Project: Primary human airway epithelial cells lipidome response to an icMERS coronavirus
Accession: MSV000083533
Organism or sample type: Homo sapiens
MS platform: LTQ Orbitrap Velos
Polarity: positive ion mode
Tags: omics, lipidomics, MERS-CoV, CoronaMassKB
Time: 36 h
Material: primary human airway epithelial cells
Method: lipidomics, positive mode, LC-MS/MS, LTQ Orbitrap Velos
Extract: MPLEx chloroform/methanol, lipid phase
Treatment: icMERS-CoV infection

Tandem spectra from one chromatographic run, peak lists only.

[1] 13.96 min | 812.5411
**DOMINANT, over 50%** 725.5831; 605.6227; 207.9108; 627.5973
**MAJOR, 20 to 50%** 714.6416
**MINOR, 5 to 20%** 645.7092; 454.3355
**TRACE, up to 5%** 606.3950; 528.3813; 795.6021; 530.4171; 794.6710; 726.4038; 673.5392; 628.5671; 208.7635

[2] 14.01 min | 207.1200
**DOMINANT, over 50%** 129.1091
**MINOR, 5 to 20%** 189.1258; 91.0675; 179.1595
**TRACE, up to 5%** 151.1140; 203.2303; 147.1670

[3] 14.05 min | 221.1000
**DOMINANT, over 50%** 203.1215; 149.0816; 165.1300
**MAJOR, 20 to 50%** 193.0361; 143.1155; 150.9702; 177.1030; 117.1096
**MINOR, 5 to 20%** 163.1006; 179.1079; 105.0936; 123.0994; 175.0949; 161.1113; 99.0852
**TRACE, up to 5%** 117.9513; 196.9377; 113.1411

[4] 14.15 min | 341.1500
**DOMINANT, over 50%** 323.2114
**MAJOR, 20 to 50%** 221.1294; 247.1314; 219.1182
**MINOR, 5 to 20%** 105.0413; 222.1331; 237.1490; 245.1531; 281.2867; 263.1126; 223.1081; 285.1512; 295.2088; 283.1339
**TRACE, up to 5%** 205.1045; 235.1925; 305.2187; 313.2878

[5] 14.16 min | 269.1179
**DOMINANT, over 50%** 251.1660; 233.2074
**MAJOR, 20 to 50%** 109.0896; 123.1004; 127.0669
**MINOR, 5 to 20%** 137.0916; 191.1481; 163.1246; 223.1494; 151.0873; 177.1219; 209.2097; 155.0707; 227.1672
**TRACE, up to 5%** 252.0370; 225.1782; 149.1656; 205.2212

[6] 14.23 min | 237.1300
**DOMINANT, over 50%** 219.1427
**MAJOR, 20 to 50%** 105.0788; 195.0353
**TRACE, up to 5%** 193.1370; 191.2019; 218.1638; 117.0777; 201.1299; 179.1988; 209.1259; 181.1310; 167.1013; 142.9745

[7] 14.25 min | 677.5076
**DOMINANT, over 50%** 538.4460; 565.4540
**MAJOR, 20 to 50%** 572.5334
**MINOR, 5 to 20%** 643.6077; 474.4515; 645.5935; 630.6061
**TRACE, up to 5%** 426.2861; 659.5709; 539.3160; 556.5302; 473.4525; 531.5580; 564.5989; 362.3313; 587.5071; 433.4414; 660.3990

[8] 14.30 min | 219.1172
**DOMINANT, over 50%** 163.0894; 201.0900; 135.0357
**MAJOR, 20 to 50%** 149.1376; 177.1106; 191.1827; 91.0827; 173.1303
**MINOR, 5 to 20%** 121.1159; 159.0901; 175.1501; 109.1221; 123.1312; 161.9865; 141.0544; 189.1244
**TRACE, up to 5%** 107.0983; 131.1549

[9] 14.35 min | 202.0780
**DOMINANT, over 50%** 184.1916
**MAJOR, 20 to 50%** 185.1794; 141.1809
**MINOR, 5 to 20%** 160.1984; 158.1723; 143.0793; 161.1865
**TRACE, up to 5%** 145.1819; 185.8519; 193.0812

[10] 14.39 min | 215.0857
**DOMINANT, over 50%** 197.0472
**MAJOR, 20 to 50%** 155.0424; 159.0794
**MINOR, 5 to 20%** 173.0559; 187.1303; 158.1378; 127.0981; 169.0585; 157.0947; 172.1360; 174.0699; 179.1842; 129.1428; 183.0801; 179.9604; 151.0992; 213.1017
**TRACE, up to 5%** 113.1454

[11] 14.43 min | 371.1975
**DOMINANT, over 50%** 353.2424; 315.1186
**MINOR, 5 to 20%** 355.1105; 268.2957; 259.1370; 253.1394; 249.1577; 325.1003; 335.2497; 311.1988; 354.3745; 251.2532; 339.2380; 241.1227; 147.1494
**TRACE, up to 5%** 235.1407; 129.0931; 233.2084

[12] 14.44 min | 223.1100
**DOMINANT, over 50%** 105.0360; 205.1613
**MAJOR, 20 to 50%** 145.0455
**MINOR, 5 to 20%** 177.1133; 129.1285; 139.1512; 207.1774; 187.2390; 123.1236; 167.1756; 107.0096
**TRACE, up to 5%** 153.1071; 147.1926; 179.1761; 149.1265; 127.0922; 162.0838; 163.1570

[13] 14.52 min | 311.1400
**DOMINANT, over 50%** 293.2385
**MAJOR, 20 to 50%** 233.1046
**MINOR, 5 to 20%** 207.0486; 105.0044; 275.2680; 265.2883; 205.1507; 283.2381; 123.0271; 167.0898; 255.1325; 107.0889; 219.1297; 181.0901
**TRACE, up to 5%** 140.1269; 223.2099; 193.1766; 191.2345

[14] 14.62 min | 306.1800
**DOMINANT, over 50%** 288.2136; 223.1751
**MAJOR, 20 to 50%** 222.1754; 289.1870; 232.2932; 292.2441
**MINOR, 5 to 20%** 250.2574; 183.1714; 260.2266; 264.0269; 249.3130; 206.1284; 191.0848; 262.2932; 204.1475; 178.1361; 246.0981; 243.0512

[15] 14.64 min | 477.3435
**DOMINANT, over 50%** 390.2375
**MAJOR, 20 to 50%** 459.3734; 460.2595
**MINOR, 5 to 20%** 417.1414; 357.2342; 421.2718
**TRACE, up to 5%** 458.2933; 403.2021; 370.2546; 376.3538; 271.2510; 419.1787; 442.4117; 418.1205; 441.3772; 420.3106; 435.2666; 401.2907

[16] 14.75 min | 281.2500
**DOMINANT, over 50%** 263.1944
**MINOR, 5 to 20%** 245.1834; 161.0638; 225.1426; 235.2709
**TRACE, up to 5%** 207.1135; 205.1791; 264.0729; 149.1148; 221.1541; 223.1689; 123.1065; 193.0726; 179.1417; 239.1740; 105.0352; 197.1948; 151.1264

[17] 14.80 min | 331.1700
**DOMINANT, over 50%** 313.1988; 295.1543; 211.0669
**MAJOR, 20 to 50%** 210.0467
**MINOR, 5 to 20%** 117.1474; 209.1208; 314.3093; 207.0469; 275.2157; 133.0083; 253.1260; 285.2249
**TRACE, up to 5%** 206.1160; 217.0790; 205.2421; 271.2139; 149.0663; 257.2729

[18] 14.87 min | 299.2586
**DOMINANT, over 50%** 281.1912; 221.1032
**MAJOR, 20 to 50%** 169.0894; 105.0470; 271.2751; 215.1758; 111.0594; 187.1657
**MINOR, 5 to 20%** 282.2400; 129.0082; 243.2224; 257.2887; 253.2721; 195.1680; 239.1921; 193.1709; 241.1836; 207.1689

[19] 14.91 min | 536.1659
**DOMINANT, over 50%** 299.0619; 281.0513
**MAJOR, 20 to 50%** 149.0449; 415.0365
**MINOR, 5 to 20%** 344.9763; 359.0287; 167.0555; 223.0638; 221.0843; 341.0179; 239.0950
**TRACE, up to 5%** 326.9656; 225.0429; 503.1081; 355.0690

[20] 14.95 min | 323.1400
**DOMINANT, over 50%** 245.1252; 295.1195; 305.1689
**MINOR, 5 to 20%** 219.0963; 167.0802; 231.1609; 287.1212; 217.0640; 277.2249; 205.2095; 267.1651; 105.0867; 265.2453; 193.1018
**TRACE, up to 5%** 263.2151; 179.1239; 281.0905; 195.1671

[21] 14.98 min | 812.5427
**DOMINANT, over 50%** 725.5653; 605.6219; 207.9065; 627.6953
**MAJOR, 20 to 50%** 714.6595
**MINOR, 5 to 20%** 812.5377; 645.6772
**TRACE, up to 5%** 454.2769; 794.6735; 530.3542; 528.3461; 795.5924

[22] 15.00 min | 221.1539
**DOMINANT, over 50%** 203.1646
**MAJOR, 20 to 50%** 165.1188; 151.0956; 143.0059
**MINOR, 5 to 20%** 193.1280; 161.0887; 147.1390; 179.1128; 105.1191; 175.0945
**TRACE, up to 5%** 113.0379; 135.0490; 134.0587; 150.1006; 162.0228

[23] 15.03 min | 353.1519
**DOMINANT, over 50%** 335.2517
**MAJOR, 20 to 50%** 233.2226
**MINOR, 5 to 20%** 231.1409; 336.2130; 307.1542; 105.0581; 317.3261; 293.2265; 295.2287; 249.1437; 275.2684
**TRACE, up to 5%** 209.2338; 247.2420; 265.1932; 191.1388; 297.3070; 235.1375; 221.1874

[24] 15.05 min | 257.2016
**DOMINANT, over 50%** 239.2234
**MINOR, 5 to 20%** 173.0907; 201.2056; 197.1496; 215.1299; 183.1653; 240.2305; 211.1525; 229.2425; 169.1936; 181.1472
**TRACE, up to 5%** 193.2133; 185.1508; 179.1732; 159.1864; 161.1634; 197.9416; 105.0356

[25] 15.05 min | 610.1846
**DOMINANT, over 50%** 355.0701; 285.0097; 299.0619
**MAJOR, 20 to 50%** 221.0844; 149.0449; 239.0950; 281.0513; 400.9849
**MINOR, 5 to 20%** 418.9953; 167.0556; 344.9763; 415.0364; 266.9990; 225.0430
**TRACE, up to 5%** 268.9788; 359.0269; 326.9657; 373.0810

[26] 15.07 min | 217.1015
**DOMINANT, over 50%** 217.1014
**TRACE, up to 5%** 202.0778; 175.1119; 155.0704; 161.0961; 173.0813; 215.0855; 189.0910; 147.0804; 147.1170; 95.0856; 189.1637; 158.0125; 133.1014; 189.1275; 135.0805; 161.1327

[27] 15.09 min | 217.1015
**DOMINANT, over 50%** 199.1236; 157.1673
**MAJOR, 20 to 50%** 173.0060; 175.1911; 189.1143; 158.0939; 147.1024; 161.1870
**MINOR, 5 to 20%** 176.0316; 155.0811; 133.0244; 119.1436; 159.1319; 135.0417; 189.9555; 213.2014; 111.1384; 115.1375

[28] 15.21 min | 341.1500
**DOMINANT, over 50%** 281.2811; 323.2325; 221.1398; 299.2476
**MAJOR, 20 to 50%** 237.1184; 105.0630; 263.2224; 219.1466
**MINOR, 5 to 20%** 247.1552; 295.1694; 117.0945; 245.2626; 223.1180; 222.1514; 313.3361; 205.1193; 167.0823
**TRACE, up to 5%** 235.2295

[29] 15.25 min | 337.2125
**DOMINANT, over 50%** 319.2812
**MAJOR, 20 to 50%** 259.1729
**MINOR, 5 to 20%** 301.3488; 167.1210; 309.3063; 233.2264; 279.2444; 277.3125; 281.1673; 191.1603; 320.1520; 291.2267; 249.2916; 219.2477
**TRACE, up to 5%** 151.1621; 195.2280; 181.1536; 235.1212

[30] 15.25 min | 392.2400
**DOMINANT, over 50%** 392.2458; 308.1872
**MAJOR, 20 to 50%** 307.1843
**MINOR, 5 to 20%** 306.1809
**TRACE, up to 5%** 374.2390; 314.8330; 185.0910; 215.9780; 252.9600; 126.0190; 276.2601; 102.1393; 202.8801; 214.0459

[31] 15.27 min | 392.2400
**DOMINANT, over 50%** 307.2336; 374.3119; 308.2365
**MAJOR, 20 to 50%** 306.2505; 290.2104
**MINOR, 5 to 20%** 309.1734; 289.2269
**TRACE, up to 5%** 363.3552; 364.2816; 375.2388; 373.3462; 170.1689; 224.1311

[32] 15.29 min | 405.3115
**DOMINANT, over 50%** 170.1052
**MAJOR, 20 to 50%** 387.2325; 169.1189
**MINOR, 5 to 20%** 388.3127; 348.2482
**TRACE, up to 5%** 155.1284; 347.2822; 209.0632; 321.2610; 327.1828; 171.0862; 279.2345; 369.1502; 349.1650; 303.2245; 359.3749; 373.3379

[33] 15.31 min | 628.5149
**DOMINANT, over 50%** 516.4338
**MAJOR, 20 to 50%** 489.4227
**MINOR, 5 to 20%** 628.5200; 611.4232; 610.3750; 474.4461
**TRACE, up to 5%** 515.4031; 140.0455; 526.3303; 517.0401; 544.4568

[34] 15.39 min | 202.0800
**DOMINANT, over 50%** 141.1065; 142.0166; 185.1497
**MAJOR, 20 to 50%** 159.1039
**MINOR, 5 to 20%** 157.1209; 143.0611; 146.1597; 173.1663; 156.1950; 155.0842; 139.0900; 115.1319
**TRACE, up to 5%** 131.1372; 102.0935; 140.1320; 57.0695; 160.9672; 145.1222

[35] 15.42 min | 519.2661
**DOMINANT, over 50%** 519.2614
**MAJOR, 20 to 50%** 419.2308
**MINOR, 5 to 20%** 483.3432; 136.0524; 456.3157; 379.2004
**TRACE, up to 5%** 383.2543; 100.0758; 279.0993; 218.1302; 184.1691; 247.0733; 453.3300; 487.2222; 351.1392; 142.0394; 105.0343; 182.1536

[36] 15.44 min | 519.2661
**DOMINANT, over 50%** 483.4159
**MAJOR, 20 to 50%** 501.3851; 419.3332; 502.4448
**MINOR, 5 to 20%** 453.5473; 383.2281; 459.3286; 461.3975; 456.3825; 503.1505; 351.2001
**TRACE, up to 5%** 510.2576; 463.1532; 487.3565; 279.1862; 500.7077; 473.4514; 475.2829

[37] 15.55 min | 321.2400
**DOMINANT, over 50%** 303.2354
**MAJOR, 20 to 50%** 243.1221; 217.1572
**MINOR, 5 to 20%** 261.1655; 285.2291; 275.2659; 205.1664; 263.2024; 195.1555; 302.2108; 207.1742; 279.1902; 237.1792; 117.0538
**TRACE, up to 5%** 265.1930; 209.1544; 229.1724; 191.1252

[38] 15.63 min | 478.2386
**DOMINANT, over 50%** 461.2469
**MAJOR, 20 to 50%** 460.4337; 391.2618
**MINOR, 5 to 20%** 459.4887; 337.2410; 341.2003
**TRACE, up to 5%** 390.2166; 418.3550; 443.3385; 371.1967

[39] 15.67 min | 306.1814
**DOMINANT, over 50%** 288.2201; 223.1430; 184.1930; 289.2417
**MAJOR, 20 to 50%** 222.2221; 287.3490
**MINOR, 5 to 20%** 292.2814; 206.1704; 260.2988; 303.1831; 278.3025; 118.1413; 156.1407; 248.3101; 155.1983; 185.0267; 214.1438; 168.1222

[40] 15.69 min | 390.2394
**DOMINANT, over 50%** 306.2213
**MINOR, 5 to 20%** 307.1812; 362.2566
**TRACE, up to 5%** 223.1100; 372.3189

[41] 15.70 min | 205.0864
**DOMINANT, over 50%** 149.0786
**MAJOR, 20 to 50%** 135.0638
**MINOR, 5 to 20%** 203.1313; 187.0780; 161.1989; 200.1114
**TRACE, up to 5%** 123.0758; 169.1752; 202.2404; 121.0790; 201.1186; 105.0100

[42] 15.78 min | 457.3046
**DOMINANT, over 50%** 399.2981
**MAJOR, 20 to 50%** 457.3009; 439.3380
**MINOR, 5 to 20%** 337.1529; 385.4651; 397.1755
**TRACE, up to 5%** 325.1706; 440.3876; 335.2589; 401.3144; 411.2158; 384.4021; 421.4757; 399.9889; 425.2912; 398.4511; 361.3255; 383.3341

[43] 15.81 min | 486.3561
**DOMINANT, over 50%** 469.2818; 399.2788
**MINOR, 5 to 20%** 468.3703; 486.3509; 451.3857
**TRACE, up to 5%** 353.4070; 467.4991; 400.2869; 354.3596; 365.2592; 426.2831; 478.0720; 366.3034; 367.2236; 428.4125; 433.3264

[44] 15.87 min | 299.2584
**DOMINANT, over 50%** 199.0916
**MAJOR, 20 to 50%** 281.1986; 105.0826; 282.3183
**MINOR, 5 to 20%** 221.1332; 243.1728
**TRACE, up to 5%** 253.2425; 199.8118; 167.1002; 143.0361; 193.0919; 195.1446; 207.1097; 241.1715; 225.2799; 264.2653; 271.3288

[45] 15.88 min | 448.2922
**DOMINANT, over 50%** 390.3015
**MAJOR, 20 to 50%** 430.3471
**MINOR, 5 to 20%** 431.3549; 432.1630; 448.2966; 328.2117
**TRACE, up to 5%** 413.2739; 327.2199; 344.2566; 310.2578; 385.3318; 391.3583; 405.2865; 389.4204; 354.2423; 290.3011; 439.9802; 289.1326

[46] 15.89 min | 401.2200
**DOMINANT, over 50%** 301.1736; 300.1983
**MAJOR, 20 to 50%** 383.3308
**MINOR, 5 to 20%** 299.1813; 201.0269; 199.1352; 345.1977; 200.0765; 365.2015
**TRACE, up to 5%** 384.2643; 382.3680; 185.2085

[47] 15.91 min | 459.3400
**DOMINANT, over 50%** 441.2691; 403.2451
**MAJOR, 20 to 50%** 339.1551; 450.3046; 442.2511; 321.2596
**MINOR, 5 to 20%** 337.2726; 450.9325; 401.2418; 399.2961; 193.1158; 423.4037; 217.1701; 206.9143; 424.2847; 353.3097
**TRACE, up to 5%** 221.1194; 400.4035

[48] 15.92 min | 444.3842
**DOMINANT, over 50%** 427.3660; 324.1995
**MAJOR, 20 to 50%** 426.3008
**MINOR, 5 to 20%** 323.2070; 399.3942; 325.2855; 409.3823
**TRACE, up to 5%** 384.2870; 359.3041; 386.2294; 381.3151; 416.3532; 428.5012; 223.1613; 385.2098; 209.1250; 210.0812; 339.2139

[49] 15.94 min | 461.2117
**DOMINANT, over 50%** 341.1324; 443.2666
**MINOR, 5 to 20%** 167.0560; 348.3068; 425.1961; 444.3248; 339.3115; 442.3896; 217.0819
**TRACE, up to 5%** 349.2750; 223.1349; 237.0786; 367.1959; 263.1939; 323.2650; 295.1111; 321.2728; 405.2876

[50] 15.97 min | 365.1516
**DOMINANT, over 50%** 347.2574
**MAJOR, 20 to 50%** 245.0978
**MINOR, 5 to 20%** 243.1836; 307.3149; 255.2931; 305.2374; 309.2407; 346.3399; 247.1574; 261.1715; 329.2676; 348.3030; 269.2206; 253.2318; 287.2236; 149.1254; 319.2701; 239.1105

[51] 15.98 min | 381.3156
**DOMINANT, over 50%** 363.3274
**MAJOR, 20 to 50%** 255.1769; 269.2403
**MINOR, 5 to 20%** 259.2239; 271.2224; 245.2480; 297.2315; 285.3477; 325.3921; 205.2126; 321.2400; 257.2675; 201.1472; 177.1861; 227.2534; 323.3271; 261.2191; 364.2895

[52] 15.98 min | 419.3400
**DOMINANT, over 50%** 419.3456; 383.3219
**MAJOR, 20 to 50%** 135.0805
**MINOR, 5 to 20%** 401.3324; 170.1414; 271.1968; 97.0648; 270.1942; 335.1907; 373.2562; 178.1311; 381.3163; 318.1874; 177.1268; 169.1335
**TRACE, up to 5%** 360.8384; 365.3076; 327.2613

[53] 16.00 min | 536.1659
**DOMINANT, over 50%** 299.0619; 281.0513
**MAJOR, 20 to 50%** 149.0450; 415.0367; 344.9764
**MINOR, 5 to 20%** 167.0555; 359.0287; 221.0844; 223.0636; 239.0951; 341.0174
**TRACE, up to 5%** 225.0428; 326.9658; 476.8703; 417.8575; 355.0707; 147.0654; 503.1073

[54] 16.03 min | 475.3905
**DOMINANT, over 50%** 457.3237; 458.3279
**MAJOR, 20 to 50%** 355.1945; 339.3464
**MINOR, 5 to 20%** 439.4042; 167.1329; 353.3117; 337.2264; 237.2435; 417.4483; 387.3655; 415.2482
**TRACE, up to 5%** 443.3681; 430.3761; 416.4959; 325.2325; 401.2025; 431.2873

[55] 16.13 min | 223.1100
**DOMINANT, over 50%** 205.1147; 105.0158
**MAJOR, 20 to 50%** 145.0851
**MINOR, 5 to 20%** 177.1395; 195.0842; 95.1180; 129.1167; 207.0713; 165.1678; 187.2415; 117.0931; 167.1581
**TRACE, up to 5%** 179.1224; 149.1729; 109.1474; 181.2100; 163.0289; 147.1492

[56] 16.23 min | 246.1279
**DOMINANT, over 50%** 229.2198; 189.2122
**MAJOR, 20 to 50%** 190.2067; 228.2894; 175.0840; 150.1884; 161.1834; 176.1281
**MINOR, 5 to 20%** 133.1651; 121.1115; 211.0847; 227.1996; 155.8100; 163.0422; 147.1371; 202.0985; 210.0838; 162.1302

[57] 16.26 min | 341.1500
**DOMINANT, over 50%** 281.2414; 299.2524
**MAJOR, 20 to 50%** 223.0861; 323.1809
**MINOR, 5 to 20%** 221.1086; 263.1778; 247.0937; 219.0798
**TRACE, up to 5%** 245.1300; 105.0535; 295.1264; 237.1458

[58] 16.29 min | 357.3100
**DOMINANT, over 50%** 339.2178
**MAJOR, 20 to 50%** 340.2141
**MINOR, 5 to 20%** 105.0527; 321.1923; 237.1534; 357.3111; 311.2039; 239.1457; 301.1844
**TRACE, up to 5%** 217.1221; 250.2949; 235.2256; 233.2199; 219.1967; 245.2630; 279.1943; 269.0327

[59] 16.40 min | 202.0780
**DOMINANT, over 50%** 184.1827; 141.9916
**MAJOR, 20 to 50%** 141.1652; 185.0775; 159.2046
**MINOR, 5 to 20%** 160.2104; 142.8372; 174.1763; 160.9510; 156.0934
**TRACE, up to 5%** 130.1478; 115.0835; 145.1795

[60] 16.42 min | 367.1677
**DOMINANT, over 50%** 349.2722
**MAJOR, 20 to 50%** 311.1536; 247.1295
**MINOR, 5 to 20%** 245.2463; 331.2591; 307.1950; 309.1901; 321.3913; 339.2451; 348.3094; 350.2024; 271.0908; 249.1213; 263.1831
**TRACE, up to 5%** 289.2079; 310.3444; 207.1065; 313.2433

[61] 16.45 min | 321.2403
**DOMINANT, over 50%** 321.2439
**MAJOR, 20 to 50%** 303.3600; 156.0789
**MINOR, 5 to 20%** 217.1824; 243.2027
**TRACE, up to 5%** 304.2827; 207.2247; 229.2079; 279.2399; 195.1731; 209.2050; 263.2474; 151.0984; 265.2357; 261.0855; 187.1726; 293.2906; 197.1451

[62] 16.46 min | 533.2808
**DOMINANT, over 50%** 195.0030
**MAJOR, 20 to 50%** 339.2893
**MINOR, 5 to 20%** 176.9914; 133.0856
**TRACE, up to 5%** 193.1005; 117.0704; 105.0334; 91.0541; 205.1010; 247.0714; 131.0857

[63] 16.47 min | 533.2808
**DOMINANT, over 50%** 515.2883; 516.3720; 194.9485
**MAJOR, 20 to 50%** 413.2364
**MINOR, 5 to 20%** 475.3346; 473.3691; 471.4349; 497.3915; 397.2615; 498.3826; 339.3831; 445.3697; 427.3853; 524.8354; 411.3006; 327.1859; 429.3372
**TRACE, up to 5%** 335.2996

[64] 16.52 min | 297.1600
**DOMINANT, over 50%** 219.1341
**MINOR, 5 to 20%** 181.1397; 205.1454; 193.1588
**TRACE, up to 5%** 219.8952; 141.1010; 279.2759; 167.1144; 91.0984

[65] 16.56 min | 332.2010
**DOMINANT, over 50%** 314.2946; 315.2562
**MAJOR, 20 to 50%** 219.1249; 297.2375
**MINOR, 5 to 20%** 212.2163; 288.2425; 255.2424; 247.1260; 226.2626; 99.1025
**TRACE, up to 5%** 248.1004; 169.1387; 323.1671; 272.8427; 217.2027; 229.1041; 227.1767; 268.1899

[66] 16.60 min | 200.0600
**DOMINANT, over 50%** 158.1588
**MINOR, 5 to 20%** 139.1680; 140.0600; 182.2116
**TRACE, up to 5%** 183.2081; 181.2312; 177.0719

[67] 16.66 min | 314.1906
**DOMINANT, over 50%** 117.0588; 298.2176; 297.2635
**MAJOR, 20 to 50%** 220.2177
**MINOR, 5 to 20%** 193.1394; 219.2101; 259.2411; 195.2216; 269.2453; 287.2315; 149.0431; 251.3051; 237.1915
**TRACE, up to 5%** 245.2482; 279.3003; 121.0894; 231.2576; 181.1896

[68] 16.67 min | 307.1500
**DOMINANT, over 50%** 229.0881
**MAJOR, 20 to 50%** 289.1446; 215.0433
**MINOR, 5 to 20%** 179.0489; 292.1329; 271.2170; 129.0516; 293.1739; 290.1710; 247.1407; 305.1606; 279.1397; 265.1674; 187.1740
**TRACE, up to 5%** 167.1042; 251.1602; 185.1558; 191.1068

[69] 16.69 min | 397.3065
**DOMINANT, over 50%** 379.2599; 337.2431
**MAJOR, 20 to 50%** 397.3021; 297.1844
**MINOR, 5 to 20%** 380.3901; 219.1581; 323.0906; 351.2767; 361.3435; 338.2648; 369.3265; 339.2742; 275.1450; 355.1649
**TRACE, up to 5%** 279.2260; 341.2278; 309.2609; 319.2561

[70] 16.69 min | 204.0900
**DOMINANT, over 50%** 200.0579
**MAJOR, 20 to 50%** 202.0982; 198.1094; 199.1121
**MINOR, 5 to 20%** 201.0315; 144.0565; 187.1404
**TRACE, up to 5%** 196.0518

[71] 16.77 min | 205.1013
**DOMINANT, over 50%** 202.0696
**MAJOR, 20 to 50%** 200.0381; 203.0840
**MINOR, 5 to 20%** 201.0916; 199.0967; 198.1250

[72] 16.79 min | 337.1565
**DOMINANT, over 50%** 319.2430
**MAJOR, 20 to 50%** 259.1655
**MINOR, 5 to 20%** 301.3397; 291.2873; 277.2411; 231.2192; 233.1397; 167.1460; 281.2265; 207.2093; 279.2420; 309.2379
**TRACE, up to 5%** 295.2668; 320.1500; 276.1890; 209.2268; 237.2426; 193.1073

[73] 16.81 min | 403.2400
**DOMINANT, over 50%** 385.2607
**MINOR, 5 to 20%** 386.3071; 329.2846; 345.2843; 347.2695; 343.2476; 367.4131; 283.2242; 267.2889; 255.2333; 384.2042; 357.2986; 371.2798; 281.2641; 325.2110; 319.3018; 375.2267; 197.2303

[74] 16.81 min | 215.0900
**DOMINANT, over 50%** 187.1117
